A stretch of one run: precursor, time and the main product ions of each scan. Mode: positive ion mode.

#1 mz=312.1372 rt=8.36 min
dominant, over 30%:
85.065	95.050	97.028	131.085	135.080	147.079	149.095	159.080	177.091	195.102	201.091	213.091	231.100	259.094

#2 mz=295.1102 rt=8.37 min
dominant, over 30%:
85.064	91.055	95.049	97.028	107.085	131.085	135.078	149.095	159.081	173.094	177.092	185.096	195.099	201.091

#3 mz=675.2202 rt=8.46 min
dominant, over 30%:
347.076
intermediate, 5 to 30%:
149.098	150.098	311.143	348.079	657.204	658.221
minor, up to 5%:
81.067	139.110	150.143	207.066	537.148

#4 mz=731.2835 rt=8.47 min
dominant, over 30%:
207.064
intermediate, 5 to 30%:
208.069	225.075	327.160	369.119	369.197
minor, up to 5%:
226.077	351.105	370.119	370.170	371.126	385.098	485.209	509.205

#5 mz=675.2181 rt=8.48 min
dominant, over 30%:
347.076
intermediate, 5 to 30%:
149.093	348.079	657.218
minor, up to 5%:
167.106	207.057	293.137	311.154	347.201	347.251	349.086	658.236	659.209

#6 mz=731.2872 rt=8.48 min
dominant, over 30%:
207.064
intermediate, 5 to 30%:
208.066	225.074	351.104	369.114
minor, up to 5%:
137.062	138.061	175.044	209.079	226.078	327.158	370.115	445.105	713.273

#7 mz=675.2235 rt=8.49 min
dominant, over 30%:
347.076
intermediate, 5 to 30%:
149.098	293.136	348.081	657.219
minor, up to 5%:
312.142	349.068	658.218

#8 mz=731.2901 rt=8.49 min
dominant, over 30%:
207.064
intermediate, 5 to 30%:
208.067	225.076	369.115
minor, up to 5%:
137.055	175.045	207.184	209.075	327.161	351.107	370.113	387.147

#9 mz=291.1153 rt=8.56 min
dominant, over 30%:
95.012	127.039
intermediate, 5 to 30%:
69.034	99.044	137.024	147.080	213.092	214.096
minor, up to 5%:
77.057	91.053	123.040	128.035	169.059	232.111

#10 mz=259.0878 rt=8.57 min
dominant, over 30%:
95.012
intermediate, 5 to 30%:
93.069	121.063	137.023	147.080	149.060	213.094
minor, up to 5%:
81.069	91.055	119.085	167.084	171.076	185.099	241.083

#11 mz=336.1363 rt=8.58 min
dominant, over 30%:
85.064	131.086	149.096	159.082	177.090	195.102
intermediate, 5 to 30%:
81.069	97.027	121.100	132.090	133.101	142.049	203.108	221.114

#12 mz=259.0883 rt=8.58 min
dominant, over 30%:
95.013
intermediate, 5 to 30%:
91.055	93.070	121.064	137.023	149.060	185.097
minor, up to 5%:
96.015	113.024	129.070	147.078	167.084	213.089	241.086

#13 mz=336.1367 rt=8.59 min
dominant, over 30%:
85.065	131.084	149.096	159.080	177.090	195.103
intermediate, 5 to 30%:
97.027	97.065	121.101	133.100	142.047	160.085	203.103	221.119

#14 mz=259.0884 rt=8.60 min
dominant, over 30%:
95.013
intermediate, 5 to 30%:
91.054	93.070	96.016	121.065	137.022	147.079	149.060	185.092	213.090
minor, up to 5%:
113.024	119.085	142.075	241.086

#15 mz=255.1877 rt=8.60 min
dominant, over 30%:
85.064	159.116	161.132	201.162
intermediate, 5 to 30%:
93.070	95.084	105.071	119.086	133.101	135.116	149.133	160.119	177.163	219.172

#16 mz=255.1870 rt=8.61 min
dominant, over 30%:
85.064	119.083	159.116	161.132
intermediate, 5 to 30%:
95.084	105.068	125.097	131.086	135.118	149.132	175.150	177.162	201.164	219.176

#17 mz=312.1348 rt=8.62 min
dominant, over 30%:
91.054	97.027	119.087	131.085	147.081	149.094	159.075	177.092	195.100	213.089	231.099
intermediate, 5 to 30%:
85.067	121.061	259.093

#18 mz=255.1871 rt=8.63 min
dominant, over 30%:
85.064	159.116	161.131
intermediate, 5 to 30%:
93.069	95.086	105.070	107.086	119.085	121.101	125.095	135.116	145.101	160.120	201.162

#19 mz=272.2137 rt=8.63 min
dominant, over 30%:
85.064	159.117	161.130	201.163
intermediate, 5 to 30%:
93.070	95.086	105.070	119.086	133.100	145.097	160.121	175.149	177.161	219.174

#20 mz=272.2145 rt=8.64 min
dominant, over 30%:
85.065	159.117	161.133	201.161
intermediate, 5 to 30%:
81.071	95.086	105.071	107.084	119.085	135.119	160.118	175.149	177.165	219.175

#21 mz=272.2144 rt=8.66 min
dominant, over 30%:
85.064	159.116	161.135
intermediate, 5 to 30%:
93.068	95.084	105.070	119.083	121.097	135.116	145.098	175.145	177.163	201.163	219.174

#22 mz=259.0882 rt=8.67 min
dominant, over 30%:
95.013
intermediate, 5 to 30%:
91.053	93.070	96.016	121.064	137.023	149.059	213.091
minor, up to 5%:
81.032	113.023	119.085	147.079	185.095	241.084

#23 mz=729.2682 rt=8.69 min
dominant, over 30%:
207.065
intermediate, 5 to 30%:
208.065	219.096	343.162	361.090	369.111
minor, up to 5%:
225.059	351.215

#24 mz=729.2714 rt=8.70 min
dominant, over 30%:
207.064
intermediate, 5 to 30%:
208.069	219.105	225.074	361.096	369.116	425.150
minor, up to 5%:
362.104	362.154

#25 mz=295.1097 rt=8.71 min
dominant, over 30%:
85.063	95.012	97.030	131.085	149.094	159.080	177.092	195.098
intermediate, 5 to 30%:
93.069	119.084	133.102	137.022	147.083	149.061

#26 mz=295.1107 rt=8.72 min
dominant, over 30%:
85.064	95.014	97.029	131.085	133.102	137.021	149.096	159.080	177.091	195.103
intermediate, 5 to 30%:
105.070	135.080	147.080	185.095

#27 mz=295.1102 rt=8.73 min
dominant, over 30%:
97.027	131.086	133.099	149.096	159.080	177.090	195.101
intermediate, 5 to 30%:
85.065	95.015	95.050	97.063	121.102	178.092	185.093

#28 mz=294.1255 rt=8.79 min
dominant, over 30%:
125.060	167.070
intermediate, 5 to 30%:
79.055	105.069	121.063	131.084	149.059	149.096	159.080	168.079	177.090	195.099	213.095	241.085

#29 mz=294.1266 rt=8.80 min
dominant, over 30%:
125.059	167.070
intermediate, 5 to 30%:
79.055	97.028	107.051	121.064	131.084	149.064	149.093	159.082	177.088	185.097	213.094	241.085

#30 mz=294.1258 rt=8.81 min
dominant, over 30%:
125.059	167.071
intermediate, 5 to 30%:
79.054	97.029	97.064	121.067	131.088	149.058	149.091	168.070	185.097	195.083	213.091	241.088

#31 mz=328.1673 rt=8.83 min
dominant, over 30%:
167.070
intermediate, 5 to 30%:
79.055	97.069	107.054	121.064	125.062	149.060	151.080	159.075	168.075	215.112	233.121	261.112
minor, up to 5%:
191.103

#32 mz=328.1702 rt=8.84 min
dominant, over 30%:
167.069
intermediate, 5 to 30%:
125.059	129.054	149.062	168.073	218.167	233.119
minor, up to 5%:
97.027	105.071	107.056	121.070	215.103	243.101	261.103

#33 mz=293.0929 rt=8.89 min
dominant, over 30%:
95.012	125.059	167.069
intermediate, 5 to 30%:
79.053	107.046	113.022	121.062	149.060	157.104	168.081	169.102	185.096	213.094	241.087

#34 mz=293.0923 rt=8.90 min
dominant, over 30%:
95.012	125.059	167.069
intermediate, 5 to 30%:
79.055	93.070	107.080	113.023	123.043	126.063	149.057	161.064	185.095	213.096	241.079

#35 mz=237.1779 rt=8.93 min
dominant, over 30%:
69.033	81.069	93.071	107.086	109.100	135.118
intermediate, 5 to 30%:
67.054	69.073	95.087	111.080	123.115	135.079	159.115	219.176

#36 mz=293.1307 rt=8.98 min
dominant, over 30%:
59.049	69.033	95.013	101.060	129.056
intermediate, 5 to 30%:
107.047	119.080	123.040	130.052	147.078	167.079	173.059	187.108	215.107

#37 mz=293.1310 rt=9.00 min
dominant, over 30%:
59.049	69.034	95.012	101.060	129.054
intermediate, 5 to 30%:
96.016	147.076	149.057	173.056	215.106	233.115	243.102
minor, up to 5%:
87.044	167.068

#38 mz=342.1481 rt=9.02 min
dominant, over 30%:
127.039	137.059	183.066
intermediate, 5 to 30%:
83.011	83.048	99.045	123.040	128.038	138.061	161.062	163.075	175.074	231.081	251.111

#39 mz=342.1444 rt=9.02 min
dominant, over 30%:
127.039	137.059	183.066
intermediate, 5 to 30%:
79.053	83.013	83.048	99.044	125.062	161.058	175.070	201.090	239.072	251.105	252.108

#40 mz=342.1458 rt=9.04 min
dominant, over 30%:
127.039	137.060	183.066
intermediate, 5 to 30%:
79.054	83.014	83.048	99.044	159.079	161.056	175.076	191.081	199.077	201.094	251.104

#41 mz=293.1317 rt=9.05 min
dominant, over 30%:
59.049	69.034	95.013	101.060	129.056
intermediate, 5 to 30%:
80.056	87.042	93.069	96.013	147.077	173.061	185.096	187.069	215.105

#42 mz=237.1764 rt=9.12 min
dominant, over 30%:
111.079	123.116	149.096	219.173
intermediate, 5 to 30%:
81.069	107.084	109.100	121.100	135.077	135.117	161.131	163.109	189.126	204.150

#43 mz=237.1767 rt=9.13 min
dominant, over 30%:
111.081	123.116	149.095	219.173
intermediate, 5 to 30%:
81.069	93.069	95.085	109.100	121.102	135.081	161.130	163.113	189.125	204.152

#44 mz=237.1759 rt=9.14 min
dominant, over 30%:
111.080	123.115	149.096	204.149	219.173
intermediate, 5 to 30%:
81.068	93.069	107.086	121.100	135.078	135.115	150.097	161.131	163.112

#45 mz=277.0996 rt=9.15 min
dominant, over 30%:
107.050	121.064	125.059	129.068	154.077	167.072	185.095	213.090
intermediate, 5 to 30%:
79.054	81.068	95.011	95.048	97.026	141.069

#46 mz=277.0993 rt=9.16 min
dominant, over 30%:
95.011	125.060	157.100	167.074	185.096	195.080	213.092
intermediate, 5 to 30%:
79.054	107.048	121.066	129.069	141.067	154.078	198.071

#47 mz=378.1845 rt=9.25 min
dominant, over 30%:
296.166	314.173
intermediate, 5 to 30%:
136.079	149.096	150.092	159.077	177.090	195.101	202.123	268.168	297.164	315.200	332.179	342.157

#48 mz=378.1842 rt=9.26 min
dominant, over 30%:
296.163	314.176
intermediate, 5 to 30%:
136.075	138.088	150.087	159.077	162.088	177.093	195.108	218.147	268.172	275.099	315.181	332.183

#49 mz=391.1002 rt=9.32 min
dominant, over 30%:
149.094
intermediate, 5 to 30%:
79.053	93.069	94.073	97.025	111.054	121.101	127.041	150.096	167.101
minor, up to 5%:
151.094	175.062	231.100	333.206

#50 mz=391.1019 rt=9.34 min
dominant, over 30%:
149.096
intermediate, 5 to 30%:
93.067	97.027	121.104	122.108	127.031	150.098	167.103	169.107	302.147
minor, up to 5%:
85.026	105.050	123.130	150.054

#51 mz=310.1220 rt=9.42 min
dominant, over 30%:
95.014	123.045	137.023	137.057	147.077	175.075	201.095	217.087
intermediate, 5 to 30%:
159.084	163.075	183.080	211.074	229.086	259.098

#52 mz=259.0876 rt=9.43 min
dominant, over 30%:
95.013
intermediate, 5 to 30%:
91.055	93.069	97.029	119.083	121.065	135.044	137.021	137.062	141.076	147.083	149.062	185.092	213.089

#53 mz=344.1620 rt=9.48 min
dominant, over 30%:
129.054	183.063
intermediate, 5 to 30%:
69.036	79.052	83.045	95.049	97.062	101.059	111.042	127.038	184.073	231.096	249.109	277.110

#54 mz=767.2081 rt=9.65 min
dominant, over 30%:
207.065
intermediate, 5 to 30%:
163.035	175.038	208.073	277.064	319.123	667.369	767.217

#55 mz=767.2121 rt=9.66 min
dominant, over 30%:
207.064
intermediate, 5 to 30%:
163.041	208.064	209.066	613.147
minor, up to 5%:
164.041	175.041	179.065	191.066	277.072	543.220	613.070	717.438	767.217

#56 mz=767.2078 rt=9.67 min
dominant, over 30%:
207.064
intermediate, 5 to 30%:
163.040	208.067	277.079
minor, up to 5%:
146.053	164.036	175.037	191.063	219.103	237.230	433.108	543.141	613.149	614.148

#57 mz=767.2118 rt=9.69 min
dominant, over 30%:
207.066
intermediate, 5 to 30%:
163.035	208.071	277.065
minor, up to 5%:
175.040	191.062	207.160	233.090	451.133	587.165	613.144	614.158	767.216

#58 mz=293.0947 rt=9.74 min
dominant, over 30%:
107.085	135.079
intermediate, 5 to 30%:
81.069	91.055	105.069	111.043	117.070	131.084	136.088	159.079	187.079	201.090	215.064	229.084

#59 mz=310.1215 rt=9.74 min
dominant, over 30%:
107.086	135.079	187.070
intermediate, 5 to 30%:
79.052	109.063	121.072	137.058	145.100	147.081	163.074	175.074	191.068	205.083	229.093

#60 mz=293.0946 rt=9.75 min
dominant, over 30%:
91.054	107.085	135.082
intermediate, 5 to 30%:
79.053	81.070	109.066	111.044	117.070	137.063	145.099	155.082	163.075	187.077	229.081

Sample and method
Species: Eremophila recurva
Acquired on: micrOTOF-Q II
Study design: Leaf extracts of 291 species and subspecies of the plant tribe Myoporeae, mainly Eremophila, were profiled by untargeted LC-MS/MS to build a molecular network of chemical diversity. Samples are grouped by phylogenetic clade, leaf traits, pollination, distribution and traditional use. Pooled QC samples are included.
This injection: setting: eremean; phylogenetic clade: h10; material: leaf extract
Title: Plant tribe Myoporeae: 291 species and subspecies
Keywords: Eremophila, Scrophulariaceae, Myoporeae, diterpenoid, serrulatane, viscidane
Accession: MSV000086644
